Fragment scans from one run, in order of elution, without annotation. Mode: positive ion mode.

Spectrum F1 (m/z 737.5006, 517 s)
735.4459 3
737.5021 100

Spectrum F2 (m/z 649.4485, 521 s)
647.8927 2
649.4474 100

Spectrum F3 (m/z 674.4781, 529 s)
283.2798 3
674.4784 100

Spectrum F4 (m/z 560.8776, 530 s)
133.0842 100
144.0751 89
166.0894 31
177.1116 54
188.1036 41
221.1407 41
306.2826 22
333.1848 23
377.2131 23
419.2095 24
525.2910 21

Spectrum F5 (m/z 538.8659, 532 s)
133.0844 80
144.0758 61
166.0912 40
177.1114 100
188.0996 28
221.1396 27
227.1958 80
241.2158 33
333.1904 41
399.2644 34
413.2826 35

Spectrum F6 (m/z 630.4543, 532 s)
227.2008 5
628.3755 4
630.4523 100

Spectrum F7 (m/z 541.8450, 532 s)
133.0865 6
144.0756 11
177.1125 8
333.1858 10
419.2281 6
540.3318 18
541.8442 100

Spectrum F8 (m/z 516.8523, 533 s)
124.0777 24
133.0858 100
144.0750 43
155.0988 40
166.0887 34
175.0894 37
177.1107 82
221.1377 47
227.2005 39
289.1598 48
308.2864 38
311.2860 25
333.1866 86
377.2108 64
399.2646 23
419.2227 35
421.2266 21
435.2195 22

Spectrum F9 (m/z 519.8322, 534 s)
133.0833 8
162.9867 9
166.0893 6
177.1109 12
180.9994 6
282.2791 32
283.2774 7
359.2108 10
517.3151 6
517.3676 33
518.3202 14
519.8328 100

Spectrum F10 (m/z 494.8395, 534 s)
102.0702 24
124.0792 31
133.0862 100
144.0772 68
166.0901 33
177.1115 90
188.1015 37
227.1996 34
289.1623 35
308.2948 24
333.1880 75
375.1932 31
377.2124 39
399.2720 24
419.2202 29
427.2021 38
463.2503 27

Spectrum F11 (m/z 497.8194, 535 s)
133.0850 5
144.0779 13
166.0893 5
177.1107 5
289.1638 5
333.1893 8
375.1995 5
494.7996 5
496.3103 14
497.8182 100

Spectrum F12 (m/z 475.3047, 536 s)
133.0852 19
144.0765 8
166.0937 4
177.1102 11
199.0827 4
221.1429 4
238.1672 5
282.2762 56
283.2778 13
289.1579 5
333.1871 10
375.2012 5
377.2086 8
419.2187 5
437.2375 4
472.2867 6
472.7970 5
473.3388 15
475.3022 100

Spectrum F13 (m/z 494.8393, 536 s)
133.0843 89
144.0735 39
147.0983 24
166.0882 51
177.1088 89
221.1354 24
227.1985 42
282.2777 100
283.2804 28
289.1663 27
333.1914 48
377.2125 22
463.2267 30

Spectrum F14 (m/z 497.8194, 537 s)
333.1951 12
496.3096 32
497.8191 100

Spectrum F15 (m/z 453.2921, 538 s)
144.0790 6
177.1096 8
289.1651 5
333.1863 7
377.2138 7
450.2843 5
450.7845 7
451.2944 8
453.2923 100

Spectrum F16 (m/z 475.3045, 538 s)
133.0844 16
144.0753 7
238.1648 7
282.2778 40
283.2777 22
289.1617 8
333.1851 7
472.2849 6
473.3443 25
475.3045 100

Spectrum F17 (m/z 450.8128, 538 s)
133.0860 50
144.0769 75
177.1086 100
233.0622 50
289.1641 90
333.1865 86
377.2112 72
428.2716 71
437.2310 60

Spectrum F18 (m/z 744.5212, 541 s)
133.0838 17
177.1125 8
221.1369 5
227.2002 13
547.3327 6
729.5424 6
744.5205 100

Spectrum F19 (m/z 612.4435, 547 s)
127.1481 1
131.0694 1
133.0852 11
134.0888 1
135.0986 1
175.0961 1
177.1119 7
183.2109 3
221.1387 1
222.1377 1
227.2370 1
239.1480 1
265.1670 1
271.2622 2
272.2650 1
283.1749 1
305.1564 1
309.1859 1
309.2945 1
315.2895 1
327.1985 1
415.2492 4
416.2542 1
465.3662 1
597.4558 5
598.4608 1
612.4434 100

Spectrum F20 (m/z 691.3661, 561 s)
691.3656 100
691.4842 3

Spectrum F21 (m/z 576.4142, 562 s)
573.4000 11
574.3988 14
576.4136 100

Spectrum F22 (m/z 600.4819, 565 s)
215.1269 77
216.1295 10
311.2927 100
312.2971 28
313.3013 4
600.4792 31

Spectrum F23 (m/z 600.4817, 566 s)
215.1269 83
216.1297 10
311.2932 100
312.2962 26
600.4809 17

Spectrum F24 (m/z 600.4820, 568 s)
215.1270 89
216.1290 17
311.2926 100
312.2973 24
313.2978 4
600.4814 23

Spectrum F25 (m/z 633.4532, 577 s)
631.4355 24
633.4517 100

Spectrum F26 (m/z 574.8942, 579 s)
133.0850 100
144.0749 57
166.0903 32
175.0964 17
177.1117 31
188.1008 20
199.1247 17
221.1349 26
289.1633 19
331.1611 20
333.1879 22
377.2142 25

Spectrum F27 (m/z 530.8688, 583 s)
133.0856 94
144.0738 94
155.0965 61
166.0901 93
177.1108 100
188.1011 51
255.2283 44
377.2026 52
463.2552 39
529.3668 83

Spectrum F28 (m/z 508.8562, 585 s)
133.0870 81
134.0854 33
144.0745 47
166.0895 51
177.1114 100
221.1381 48
331.1715 38
377.2142 33
427.3351 77
507.2798 42

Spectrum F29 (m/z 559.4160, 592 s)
559.4166 100

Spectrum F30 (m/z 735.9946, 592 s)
133.0869 100
144.0755 89
166.0887 76
177.1087 78
188.1024 32
210.1169 38
221.1311 39
232.1290 41
243.1513 57
254.1376 62
333.1879 50
334.1849 30
357.3341 40
377.2145 36
421.2425 30
733.5020 32

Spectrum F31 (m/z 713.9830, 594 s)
133.0871 100
144.0760 56
166.0910 25
175.0962 24
177.1111 47
178.1199 36
221.1385 32
289.1603 29
322.2401 29
333.1876 33
377.2133 56
419.2240 24
567.3087 23

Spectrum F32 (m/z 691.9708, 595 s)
133.0866 100
144.0761 54
166.0899 19
177.1138 30
178.1140 11
188.1035 13
210.1131 11
265.1681 17
333.1865 21
377.2151 33
419.2260 14
421.2412 11
471.3356 11
689.4703 14

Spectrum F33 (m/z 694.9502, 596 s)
133.0865 9
144.0757 8
166.0909 12
177.1097 7
188.1016 10
221.1365 8
333.1890 6
377.2149 5
691.4937 30
692.4944 21
694.9492 100

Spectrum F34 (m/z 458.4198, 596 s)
311.2938 100
312.2968 34
313.3091 6
325.3065 6
339.3270 13
456.3398 7
458.4204 11

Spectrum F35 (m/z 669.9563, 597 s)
102.0673 15
124.0789 27
133.0863 100
144.0747 52
166.0897 56
177.1107 94
188.1018 40
199.1281 17
210.1130 50
221.1395 33
225.2571 15
232.1296 16
269.2839 17
313.3103 16
331.1751 15
333.1875 31
377.2112 54
421.2457 32
463.2551 14
479.2424 17
523.2648 18
551.3086 22
613.3409 19
657.3682 19

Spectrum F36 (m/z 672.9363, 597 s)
133.0846 11
144.0783 10
166.0880 7
177.1117 9
188.1017 8
221.1363 4
289.1630 4
333.1819 4
377.2104 8
421.2474 6
471.3198 3
672.9348 100

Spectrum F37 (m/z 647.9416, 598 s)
117.0890 21
124.0773 28
133.0857 100
134.0905 21
144.0762 58
166.0889 49
175.0957 19
177.1119 62
178.1160 12
188.0986 35
210.1161 12
221.1372 28
232.1283 14
265.1642 13
283.1742 12
289.1592 15
333.1869 23
377.2138 31
378.2119 12
415.2673 11
441.3052 15
443.2996 11
465.2693 11
515.3608 18
645.4528 39

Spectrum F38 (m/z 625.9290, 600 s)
102.0668 12
124.0823 14
133.0855 100
134.0878 32
144.0767 69
158.0898 16
166.0879 41
177.1097 61
188.1007 40
210.1130 26
221.1375 20
283.2613 29
289.1609 16
313.3070 15
333.1876 30
377.2123 54
413.2841 21
419.2235 14
421.2389 16
443.2980 12
455.3274 15
463.2547 14
613.3385 19

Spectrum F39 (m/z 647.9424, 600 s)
133.0852 100
144.0759 84
155.0970 59
166.0884 54
177.1093 54
221.1361 59
377.2144 78
421.2456 37
441.3182 35
479.2459 45
645.4479 72

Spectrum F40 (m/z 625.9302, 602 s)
133.0870 52
134.0895 13
144.0764 35
155.0975 14
166.0876 46
177.1112 64
210.1192 14
232.1347 14
283.2628 100
284.2710 27
311.2913 14
333.1835 20
377.2128 15
421.2430 14
422.2419 15
441.3264 16

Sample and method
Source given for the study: Homo sapiens
Acquired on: maXis
Sample: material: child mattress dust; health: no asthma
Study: Mattress Dust
